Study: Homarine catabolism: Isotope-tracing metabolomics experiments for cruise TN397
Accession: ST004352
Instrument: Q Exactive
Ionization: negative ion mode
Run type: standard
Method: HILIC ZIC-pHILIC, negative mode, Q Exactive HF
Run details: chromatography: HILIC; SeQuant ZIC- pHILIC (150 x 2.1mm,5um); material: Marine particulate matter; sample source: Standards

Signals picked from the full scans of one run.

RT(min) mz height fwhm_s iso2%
11.86 76.0028 1.4e5 6 -
11.86 172.0622 1.1e5 18 -
11.86 160.0621 8.1e4 16 -
11.86 108.0386 7.6e4 19 -
11.86 156.0559 5.9e4 10 -
11.86 148.0620 4.8e4 16 -
11.86 225.0892 4.6e4 12 -
11.86 117.0448 4.3e4 24 -
11.87 94.0035 6.0e4 28 -
11.87 227.0575 5.0e4 10 -
11.89 97.0647 5.8e4 25 -
11.89 185.0826 5.7e4 15 -
11.90 61.0269 9.9e4 20 -
11.90 162.0777 4.8e4 22 -
11.90 179.0567 4.0e4 8 -
11.93 120.0193 9.3e4 20 -
11.93 190.0729 7.8e4 34 -
11.95 185.0452 9.9e4 14 -
11.95 310.9025 7.7e4 24 -
11.95 156.9428 6.5e4 48 -
11.95 155.9462 6.3e4 51 -
11.95 174.9615 4.8e4 19 -
11.96 134.9597 1.8e5 103 -
11.96 89.0134 1.1e5 18 -
11.96 61.0040 7.8e4 21 -
11.96 216.0889 7.5e4 15 -
11.96 196.0624 6.8e4 10 -
11.96 117.9276 5.5e4 33 -
11.96 137.0459 5.0e4 17 -
11.96 141.0547 4.8e4 23 -
11.96 91.0389 4.6e4 15 -
11.96 158.0716 4.5e4 10 -
11.98 267.0481 4.0e5 28 -
11.98 61.0175 3.8e5 9 -
11.98 159.0669 2.3e5 44 -
11.98 166.0615 7.0e4 39 -
11.98 243.0998 4.9e4 8 -
11.98 269.0440 4.4e4 26 -
11.98 204.0887 4.4e4 9 -
11.98 115.0292 4.2e4 13 -
11.99 121.0397 1.5e5 14 -
11.99 232.9246 1.5e5 21 -
11.99 92.0324 7.1e4 8 -
11.99 152.9704 6.7e4 59 -
11.99 191.0569 5.2e4 14 -
11.99 116.0342 4.4e4 4 -
11.99 94.9307 4.0e4 9 -
12.01 93.0083 1.9e5 37 -
12.01 119.0241 1.2e5 24 -
12.01 173.0826 1.1e5 24 -
12.01 61.0046 9.4e4 7 -
12.01 201.0779 6.4e4 17 -
12.01 107.0369 6.1e4 31 -
12.01 158.0465 6.0e4 32 -
12.01 200.0937 5.6e4 14 -
12.01 191.0933 5.5e4 15 -
12.01 115.0503 4.2e4 18 -
12.01 225.0890 4.1e4 8 -
12.01 239.1062 4.0e4 18 -
12.04 93.0447 4.1e4 14 -
12.06 94.0400 6.1e4 6 -
12.07 76.9868 2.0e5 4 -
12.09 121.0397 1.3e5 5 -
12.09 110.0237 5.7e4 13 -
12.12 377.0860 9.8e4 11 -
12.12 208.9342 8.7e4 27 -
12.12 228.0697 5.7e4 88 -
12.14 363.0788 8.4e4 10 -
12.15 404.1048 1.4e5 10 -
12.18 96.9763 4.5e5 30 -
12.18 183.0670 4.6e4 13 -
12.18 94.9630 4.6e4 7 -
12.20 124.0506 2.2e5 11 -
12.20 88.0393 1.7e5 15 -
12.20 133.0325 6.6e4 12 -
12.20 61.0431 5.4e4 7 -
12.20 226.9120 4.9e4 15 -
12.20 169.0976 4.9e4 20 -
12.21 116.0343 7.0e4 19 -
12.21 225.0890 4.5e4 6 -
12.21 88.9869 4.3e4 9 -
12.21 116.0788 4.2e4 10 -
12.23 131.0816 5.4e5 8 -
12.23 78.9578 1.1e5 6 -
12.24 174.0878 5.2e5 16 -
12.24 80.0106 5.0e4 16 -
12.24 78.9177 4.4e4 8 -
12.28 167.0318 1.0e5 13 -
12.28 95.9607 5.3e4 6 -
12.29 244.0591 2.0e5 19 -
12.29 78.9579 1.5e5 12 -
12.29 188.0106 5.3e4 6 -
12.29 115.0026 4.9e4 20 -
12.31 124.0064 2.6e5 11 -
12.32 168.0243 1.9e5 9 -
12.32 216.0888 7.3e4 7 -
12.32 107.0370 6.2e4 5 -
12.32 110.0237 5.7e4 21 -
12.32 172.0098 5.0e4 6 -
12.32 93.0003 4.5e4 23 -
12.34 122.0350 2.4e5 7 -
12.34 182.0582 1.7e5 19 -
12.34 206.0087 6.6e4 11 -
12.34 112.0393 5.1e4 7 -
12.34 94.0035 5.1e4 13 -
12.34 79.9562 4.7e4 9 -
12.35 113.0233 4.0e4 11 -
12.37 239.0165 3.5e5 21 -
12.37 116.0244 9.8e4 8 -
12.37 135.0302 6.4e4 7 -
12.37 158.0715 4.1e4 7 -
12.37 156.0559 4.1e4 8 -
12.38 162.0778 4.7e4 11 -
12.40 241.0124 5.2e4 13 -
12.45 256.2363 4.3e4 9 -
12.46 117.9276 5.1e4 7 -
12.46 150.9373 4.3e4 13 -
12.48 61.0090 5.4e4 7 -
12.48 150.0301 5.3e4 9 -
12.49 271.1051 3.2e5 15 -
12.49 164.0458 5.6e4 10 -
12.49 142.0401 4.2e4 6 -
12.53 61.0166 5.1e5 10 -
12.53 137.9397 5.2e4 10 -
12.54 78.9177 5.8e4 11 -
12.57 94.9894 6.3e4 31 -
12.59 160.0509 1.2e5 6 -
12.59 135.0554 1.1e5 5 -
12.59 184.0624 7.4e4 14 -
12.59 112.0393 5.7e4 10 -
12.59 191.0569 5.4e4 8 -
12.60 135.0303 1.0e5 5 -
12.60 94.0036 9.4e4 3 -
12.60 190.0729 8.8e4 11 -
12.60 115.0503 6.7e4 9 -
12.60 158.0465 6.6e4 9 -
12.60 151.0616 6.0e4 8 -
12.62 117.0910 7.7e4 78 -
12.62 91.0389 6.6e4 11 -
12.63 119.0245 6.3e4 6 -
12.63 147.0293 5.8e4 15 -
12.65 76.9869 3.4e5 7 -
12.65 172.9762 1.7e5 16 -
12.65 228.0697 6.8e4 40 -
12.65 788.8961 6.4e4 5 -
12.66 213.0735 1.3e5 10 -
12.66 788.9320 8.1e4 13 -
12.66 214.0776 6.7e4 8 -
12.66 116.6912 6.7e4 12 -
12.68 156.9985 3.8e5 12 -
12.68 139.0003 8.1e4 15 -
12.68 129.0296 7.0e4 20 -
12.70 84.0080 2.3e5 183 -
12.70 61.0360 1.7e5 19 -
12.70 210.0592 1.5e5 43 -
12.70 61.0271 1.2e5 27 -
12.71 122.0350 3.6e5 18 -
12.71 117.0415 9.9e4 13 -
12.71 96.0193 6.5e4 10 -
12.73 88.0029 1.4e5 77 -
12.73 129.0547 8.5e4 20 -
12.73 117.3466 6.6e4 12 -
12.73 191.0934 6.0e4 7 -
12.76 148.9610 1.5e5 32 -
12.76 82.9598 1.0e5 24 -
12.76 84.0272 8.5e4 9 -
12.76 191.0569 6.2e4 7 -
12.77 84.0192 2.2e5 9 -
12.77 152.9703 6.6e4 9 -
12.79 68.0242 8.5e4 14 -
12.80 61.1154 2.8e5 14 -
12.80 92.0494 1.4e5 136 -
12.80 116.0343 6.0e4 8 -
12.82 116.9275 3.1e5 133 -
12.84 134.0462 5.3e5 22 -
12.84 214.0807 1.3e5 19 -
12.84 157.0114 6.8e4 14 -
12.84 184.9937 6.0e4 12 -
12.85 134.9809 9.4e4 21 -
12.85 80.0106 4.9e4 9 -
12.87 183.0671 7.6e4 17 -
12.88 96.0556 1.8e5 26 -
12.88 159.0304 5.8e4 15 -
12.90 123.0666 4.7e4 7 -
12.91 239.0164 4.0e4 7 -
12.93 61.0174 4.0e5 6 -
12.93 135.9700 5.0e4 18 -
12.93 255.1002 4.5e4 5 -
12.95 131.0354 5.3e5 25 -
12.95 122.0349 4.8e5 9 -
12.95 143.0705 5.3e4 5 -
12.96 137.0347 1.9e5 34 -
12.96 107.0369 8.9e4 21 -
12.96 123.0301 6.1e4 15 -
12.96 93.0196 5.6e4 7 -
12.96 176.0459 4.8e4 11 -
12.99 61.0272 9.4e4 9 -
12.99 164.0651 6.6e4 26 -
12.99 199.0734 5.4e4 11 -
12.99 191.9750 4.7e4 11 -
